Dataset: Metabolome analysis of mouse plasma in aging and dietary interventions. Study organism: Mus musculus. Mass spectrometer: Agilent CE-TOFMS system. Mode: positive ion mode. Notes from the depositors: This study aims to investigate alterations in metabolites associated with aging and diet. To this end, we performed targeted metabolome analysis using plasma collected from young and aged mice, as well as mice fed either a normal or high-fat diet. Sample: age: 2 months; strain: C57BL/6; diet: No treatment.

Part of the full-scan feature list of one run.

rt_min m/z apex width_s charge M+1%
40.53 66.206 9.7e3 5 - -
40.53 425.220 6.6e3 15 - -
40.54 66.747 3.8e3 6 - -
40.55 87.078 2.6e3 13 - -
40.56 66.230 8.2e3 8 - -
40.56 68.020 4.5e3 23 - -
40.56 107.073 3.9e3 4 - -
40.58 153.035 6.4e3 10 - -
40.60 66.516 5.2e3 5 - -
40.63 297.239 2.8e3 35 - -
40.63 183.211 2.6e3 212 - -
40.64 67.162 3.4e3 5 - -
40.64 97.216 2.5e3 9 - -
40.67 107.073 3.7e3 4 - -
40.67 84.077 2.5e3 108 - -
40.68 153.031 6.5e3 34 - -
40.68 297.245 2.5e3 5 - -
40.70 66.653 4.2e3 4 - -
40.70 182.033 3.4e3 68 - -
40.71 66.024 8.6e3 6 - -
40.71 107.069 4.2e3 15 - -
40.76 66.955 3.1e3 6 - -
40.76 429.320 2.5e3 214 - -
40.77 66.230 8.2e3 11 - -
40.79 130.051 3.2e3 17 - -
40.80 116.986 6.4e3 13 - -
40.80 84.961 3.1e3 26 - -
40.81 162.991 4.7e3 15 - -
40.83 65.921 1.0e4 13 - -
40.84 107.073 3.8e3 10 - -
40.86 425.213 6.8e3 53 - -
40.87 65.902 1.0e4 4 - -
40.88 182.038 2.6e3 5 - -
40.89 297.239 2.8e3 7 1 25
40.89 67.332 2.7e3 5 - -
40.90 151.095 4.5e3 43 - -
40.91 162.996 4.1e3 7 - -
40.96 68.016 4.4e3 5 - -
40.97 68.997 5.2e3 12 - -
40.98 107.069 3.3e3 3 - -
40.98 67.181 3.0e3 5 - -
40.99 66.747 4.0e3 5 - -
41.01 67.295 2.7e3 3 - -
41.03 68.019 3.8e3 6 - -
41.03 107.073 3.3e3 4 - -
41.04 182.033 3.7e3 19 - -
41.06 297.239 2.7e3 9 - -
41.07 66.272 7.3e3 5 - -
41.07 66.352 6.5e3 8 - -
41.09 116.996 4.6e3 9 - -
41.09 68.077 3.0e3 6 - -
41.10 116.986 4.6e3 22 - -
41.13 66.029 8.6e3 3 - -
41.13 97.171 6.0e3 47 - -
41.13 251.074 2.9e3 76 - -
41.14 64.951 2.5e3 5 - -
41.16 93.023 5.9e3 5 - -
41.17 66.738 3.9e3 5 - -
41.17 64.985 2.9e3 7 - -
41.18 107.069 3.6e3 11 - -
41.18 297.246 2.8e3 15 - -
41.19 55.037 1.1e4 23 - -
41.20 67.276 2.8e3 3 - -
41.21 66.456 5.3e3 6 - -
41.21 83.149 2.8e3 38 - -
41.23 233.006 5.6e3 19 - -
41.24 135.023 2.9e3 9 - -
41.25 331.031 4.1e3 13 - -
41.25 251.019 3.6e3 19 - -
41.26 313.016 4.7e3 21 - -
41.27 68.023 4.1e3 17 - -
41.28 151.088 4.1e3 5 - -
41.30 331.024 4.1e3 6 - -
41.30 87.080 2.8e3 9 - -
41.34 251.067 2.8e3 12 - -
41.34 164.991 2.6e3 9 - -
41.35 385.291 2.8e3 23 - -
41.37 67.314 2.6e3 5 - -
41.38 66.832 3.7e3 9 - -
41.38 107.073 3.6e3 8 - -
41.38 297.239 2.8e3 11 - -
41.39 97.216 2.6e3 6 - -
41.41 151.095 3.8e3 15 - -
41.44 107.069 4.4e3 7 - -
41.44 135.027 2.7e3 15 - -
41.44 297.245 2.6e3 7 - -
41.45 65.869 1.1e4 7 - -
41.45 66.813 3.7e3 9 - -
41.46 67.233 2.8e3 8 - -
41.48 67.185 3.3e3 5 - -
41.49 153.031 6.9e3 51 - -
41.50 66.024 8.8e3 20 - -
41.51 66.625 4.4e3 5 - -
41.51 68.023 4.1e3 7 - -
41.53 66.587 4.9e3 4 - -
41.54 165.063 5.5e3 28 - -
41.54 162.991 4.5e3 7 - -
41.54 182.033 3.0e3 17 - -
41.55 135.023 3.0e3 8 - -
41.55 84.961 2.8e3 82 - -
41.56 164.985 2.6e3 31 - -
41.58 66.253 7.7e3 5 - -
41.58 67.333 2.7e3 7 - -
41.59 147.041 2.8e3 155 - -
41.60 55.037 1.1e4 8 - -
41.60 69.000 4.8e3 7 - -
41.60 66.634 4.5e3 5 - -
41.60 68.076 2.7e3 7 - -
41.60 87.080 2.7e3 25 - -
41.61 66.554 5.1e3 5 - -
41.61 66.597 4.7e3 5 - -
41.61 68.016 4.0e3 5 - -
41.61 64.956 2.5e3 12 - -
41.63 425.220 6.6e3 17 1 27
41.64 425.213 6.5e3 7 1 28
41.66 66.955 3.2e3 10 - -
41.66 67.238 3.0e3 7 - -
41.68 66.230 8.9e3 23 - -
41.68 162.995 4.0e3 7 - -
41.69 297.239 2.7e3 20 - -
41.73 68.997 5.8e3 62 - -
41.74 66.587 5.0e3 7 - -
41.76 55.037 1.0e4 5 - -
41.76 66.691 4.1e3 4 - -
41.77 107.069 4.2e3 23 - -
41.79 165.014 2.7e3 31 - -
41.80 377.330 3.3e3 147 - -
41.81 69.000 5.2e3 12 - -
41.81 67.313 2.7e3 7 - -
41.83 66.578 4.7e3 4 - -
41.85 66.672 4.5e3 4 - -
41.85 66.936 3.5e3 7 - -
41.86 66.987 3.2e3 6 - -
41.87 66.644 4.3e3 7 - -
41.88 162.991 4.9e3 8 - -
41.89 135.027 3.4e3 47 - -
41.89 297.239 2.7e3 13 - -
41.90 66.964 3.3e3 8 - -
41.95 425.213 6.6e3 12 - -
41.96 116.996 4.9e3 3 - -
41.98 66.465 5.6e3 4 - -
41.99 67.247 2.9e3 9 - -
41.99 87.082 2.6e3 5 - -
42.00 66.813 3.9e3 6 - -
42.06 147.035 3.7e3 29 - -
42.07 66.413 6.0e3 5 - -
42.10 65.996 9.0e3 10 - -
42.10 215.019 7.3e3 20 - -
42.11 193.036 4.1e3 21 - -
42.13 263.004 4.3e3 19 - -
42.13 107.069 3.8e3 6 - -
42.14 175.024 4.9e3 20 - -
42.14 64.018 3.4e3 115 - -
42.15 457.353 3.0e3 79 - -
42.16 83.149 2.6e3 16 - -
42.17 425.220 6.4e3 6 - -
42.18 107.073 3.7e3 19 - -
42.20 66.376 6.4e3 5 - -
42.20 67.021 3.3e3 5 - -
42.20 67.002 3.2e3 15 - -
42.26 182.038 3.0e3 4 - -
42.27 97.211 2.6e3 14 - -
42.30 87.081 2.7e3 21 - -
42.31 66.024 8.9e3 5 - -
42.34 369.301 4.7e3 288 - -
42.35 66.371 6.4e3 7 - -
42.35 147.041 2.8e3 6 - -
42.37 66.230 8.1e3 3 - -
42.37 125.039 3.0e3 183 - -
42.38 66.681 4.4e3 5 - -
42.38 68.023 4.1e3 12 - -
42.39 116.996 5.1e3 19 - -
42.40 135.027 3.1e3 12 - -
42.43 66.893 3.5e3 8 - -
42.44 66.634 4.6e3 6 - -
42.44 297.245 2.9e3 15 - -
42.45 116.991 5.8e3 7 - -
42.45 66.785 3.7e3 9 - -
42.45 297.239 2.7e3 7 - -
42.49 97.215 3.4e3 8 - -
42.50 64.019 2.9e3 3 - -
42.51 67.394 2.6e3 5 - -
42.57 97.171 7.3e3 62 - -
42.57 83.149 3.1e3 27 - -
42.58 55.037 1.1e4 14 - -
42.58 65.949 9.8e3 4 - -
42.60 116.996 5.9e3 12 - -
42.60 66.615 4.5e3 7 - -
42.61 162.990 4.8e3 6 - -
42.61 64.019 2.9e3 11 - -
42.61 67.238 2.8e3 5 - -
42.61 84.961 2.7e3 17 - -
42.63 68.024 4.0e3 3 - -
42.64 162.995 4.8e3 37 - -
42.64 267.229 2.5e3 15 - -
42.66 66.695 4.2e3 7 - -
42.66 64.016 3.1e3 16 - -
42.67 107.069 3.9e3 12 - -
42.70 135.024 3.3e3 11 - -
42.73 68.018 4.0e3 7 - -
42.74 66.738 4.0e3 6 - -
42.74 67.021 3.2e3 8 - -
42.75 66.418 5.8e3 5 - -
42.77 67.294 2.7e3 5 - -
42.78 116.991 4.9e3 7 - -
42.79 165.058 5.6e3 5 - -
42.79 66.686 4.3e3 7 - -
42.79 297.245 2.7e3 17 - -
42.80 66.404 5.9e3 7 - -
42.84 64.020 3.2e3 6 - -
42.85 297.239 3.1e3 25 - -
42.86 84.961 3.0e3 57 - -
42.88 164.985 2.6e3 35 - -
42.89 135.027 3.3e3 26 - -
42.91 68.018 3.7e3 5 - -
42.91 67.394 2.5e3 3 - -
43.00 66.324 6.6e3 7 - -
43.00 66.775 3.9e3 3 - -
43.04 68.997 5.9e3 68 - -
43.05 425.213 6.8e3 31 - -
43.07 66.719 4.1e3 4 - -
43.08 135.023 3.2e3 5 - -
43.09 55.037 1.1e4 13 - -
43.09 66.230 8.7e3 4 - -
43.09 66.889 3.6e3 7 - -
43.09 83.149 2.5e3 3 - -
43.13 66.493 5.4e3 6 - -
43.15 297.239 2.8e3 8 - -
43.16 68.998 5.7e3 26 - -
43.16 66.766 3.9e3 7 - -
43.17 147.041 2.9e3 165 - -
43.18 297.245 2.8e3 6 - -
43.19 66.254 7.6e3 5 - -
43.19 68.018 3.8e3 17 - -
43.20 162.995 5.1e3 34 - -
43.20 67.342 2.6e3 11 - -
43.21 116.996 5.2e3 6 - -
43.24 67.002 3.2e3 7 - -
43.25 182.033 3.4e3 108 - -
43.28 64.019 3.5e3 10 - -
43.29 66.540 5.2e3 7 - -
43.29 66.653 4.4e3 7 - -
43.30 67.370 2.6e3 9 - -
43.31 83.149 2.7e3 21 - -
43.33 153.035 6.1e3 5 - -
43.35 135.027 3.4e3 17 - -
43.37 297.239 3.1e3 12 - -
43.37 68.072 2.7e3 6 - -
43.38 55.037 1.0e4 8 - -
43.40 66.230 8.4e3 25 - -
43.40 385.291 2.6e3 55 - -
43.43 69.000 5.0e3 11 - -
43.45 182.038 3.0e3 10 - -
43.48 68.019 4.4e3 23 - -
43.48 162.995 4.1e3 9 - -
43.53 297.239 2.8e3 7 - -
43.54 425.213 6.7e3 17 - -
43.55 164.984 2.8e3 81 - -
43.55 297.245 2.6e3 19 - -
43.56 55.037 1.0e4 5 - -
43.56 64.020 3.0e3 5 - -
43.56 64.980 2.6e3 7 - -
43.57 135.023 3.0e3 5 - -
43.57 67.389 2.6e3 5 - -
43.58 197.229 2.5e3 63 - -
43.59 66.338 6.5e3 7 - -
43.59 67.242 2.9e3 7 - -
43.60 67.214 3.0e3 5 - -
43.60 457.353 2.9e3 27 - -
43.61 66.775 3.8e3 5 - -
43.65 116.996 5.8e3 18 - -
43.65 162.990 4.8e3 21 - -
43.66 66.465 5.7e3 10 - -
43.66 135.023 2.9e3 8 - -
43.66 67.313 2.7e3 5 - -
43.68 68.076 2.7e3 7 - -
43.70 425.220 6.7e3 11 - -
43.71 66.936 3.5e3 8 - -
43.71 267.228 2.6e3 6 - -
43.73 55.037 1.0e4 11 - -
43.73 125.039 3.0e3 162 - -
43.73 64.971 2.8e3 7 - -
43.73 97.202 2.7e3 7 - -
43.74 182.033 3.2e3 55 - -
43.75 68.997 5.6e3 13 - -
43.78 165.063 6.0e3 179 - -
43.79 135.027 2.8e3 7 - -
43.81 67.026 3.4e3 5 - -
43.83 84.962 3.1e3 17 - -
43.84 153.035 6.5e3 5 - -
43.84 69.000 5.0e3 8 - -
43.86 116.996 5.6e3 7 - -
43.87 66.681 4.3e3 7 - -
43.88 182.038 3.0e3 11 - -
43.88 83.149 2.7e3 27 - -
43.91 425.220 6.5e3 12 - -
43.93 153.031 7.1e3 14 - -
43.94 65.949 9.5e3 8 - -
43.94 66.230 8.2e3 4 - -
43.94 297.239 2.9e3 15 - -
43.96 66.427 5.8e3 6 - -
43.96 66.832 3.6e3 4 - -
43.98 135.027 3.5e3 25 - -
44.00 65.902 1.0e4 10 - -
44.00 55.037 1.0e4 6 - -
44.01 162.995 4.4e3 13 - -
44.01 87.079 2.7e3 77 - -
44.03 66.907 3.3e3 5 - -
44.04 107.073 3.8e3 87 - -
44.04 64.020 2.9e3 8 - -
44.05 66.230 8.1e3 4 - -
44.05 162.991 4.5e3 8 - -
44.05 67.347 2.6e3 6 - -
44.06 107.069 4.0e3 18 - -
44.07 67.204 3.4e3 8 - -
44.08 65.883 1.1e4 6 - -
44.10 116.996 5.2e3 9 - -
44.10 84.962 2.7e3 23 - -
44.13 162.995 3.8e3 3 - -
44.15 68.020 4.4e3 25 - -
44.16 66.484 5.5e3 4 - -
44.17 425.219 6.9e3 36 - -
44.17 67.021 3.3e3 7 - -
44.18 55.037 1.1e4 10 - -
44.18 162.990 4.6e3 5 - -
44.24 65.878 1.1e4 5 - -
44.28 83.149 2.7e3 29 - -
44.29 66.517 5.3e3 5 - -
44.29 66.926 3.4e3 7 - -
44.34 182.038 3.0e3 21 - -
44.38 67.030 3.0e3 5 - -
44.39 66.456 5.4e3 7 - -
44.40 66.818 3.8e3 4 - -
44.43 68.997 5.7e3 46 - -
44.43 107.069 4.1e3 23 - -
44.43 68.023 4.0e3 7 - -
44.43 66.893 3.4e3 9 - -
44.43 66.936 3.2e3 6 - -
44.44 153.035 6.5e3 10 - -
44.45 165.014 2.6e3 81 - -
44.46 413.330 3.3e3 5 - -
44.47 134.039 2.6e3 338 - -
44.48 116.996 5.0e3 23 - -
44.51 297.245 2.8e3 21 - -
44.56 66.211 9.2e3 4 - -
44.57 67.181 3.7e3 8 - -
44.57 97.212 2.6e3 7 - -
44.58 65.883 1.1e4 8 - -
44.58 116.991 5.2e3 6 - -
44.58 297.239 2.6e3 9 - -
44.59 66.343 6.6e3 6 - -
44.61 64.975 2.7e3 4 - -
44.63 67.342 2.7e3 4 - -
44.66 162.995 3.9e3 37 - -
44.66 135.026 3.0e3 5 - -
44.67 75.080 5.5e3 16 - -
44.73 66.559 4.9e3 4 - -
44.73 66.856 3.5e3 7 - -
44.74 66.936 3.5e3 11 - -
44.74 67.026 3.4e3 7 - -
44.75 75.079 5.8e3 3 - -
44.75 135.027 3.0e3 10 - -
44.75 385.291 2.7e3 45 1 24
44.76 66.249 8.0e3 7 - -
44.76 68.996 5.3e3 6 - -
44.77 67.002 3.1e3 6 - -
44.78 297.239 3.0e3 27 - -
44.78 164.984 2.6e3 15 - -
44.79 116.996 5.6e3 15 - -
44.79 66.719 4.3e3 7 - -
44.83 66.479 5.5e3 9 - -
44.84 107.069 4.0e3 5 - -
44.86 66.282 7.5e3 7 - -
44.87 116.986 5.0e3 6 - -
44.93 425.220 6.7e3 5 - -
44.93 68.999 5.6e3 30 - -
44.94 267.228 2.7e3 17 - -
44.94 87.079 2.6e3 29 - -
44.96 135.023 3.0e3 6 - -
44.99 66.446 5.8e3 3 - -
44.99 66.601 4.5e3 5 - -
44.99 66.969 3.4e3 4 - -
45.01 66.024 8.8e3 7 - -
45.01 135.027 2.9e3 10 - -
45.04 65.930 1.0e4 5 - -
45.05 83.149 2.7e3 23 - -
45.06 66.888 3.5e3 7 - -
45.07 66.757 3.9e3 5 - -
45.07 84.962 2.9e3 57 - -
45.09 107.073 4.0e3 43 - -
45.14 68.020 3.9e3 13 - -
45.15 425.220 6.7e3 5 - -
45.15 66.648 4.7e3 5 - -
45.15 64.017 3.5e3 75 - -
45.15 68.076 3.1e3 7 - -
45.17 135.023 2.9e3 6 - -
45.21 66.983 3.2e3 7 - -
45.23 182.033 3.4e3 40 - -
45.24 116.996 6.0e3 19 - -
45.24 135.027 3.0e3 7 - -
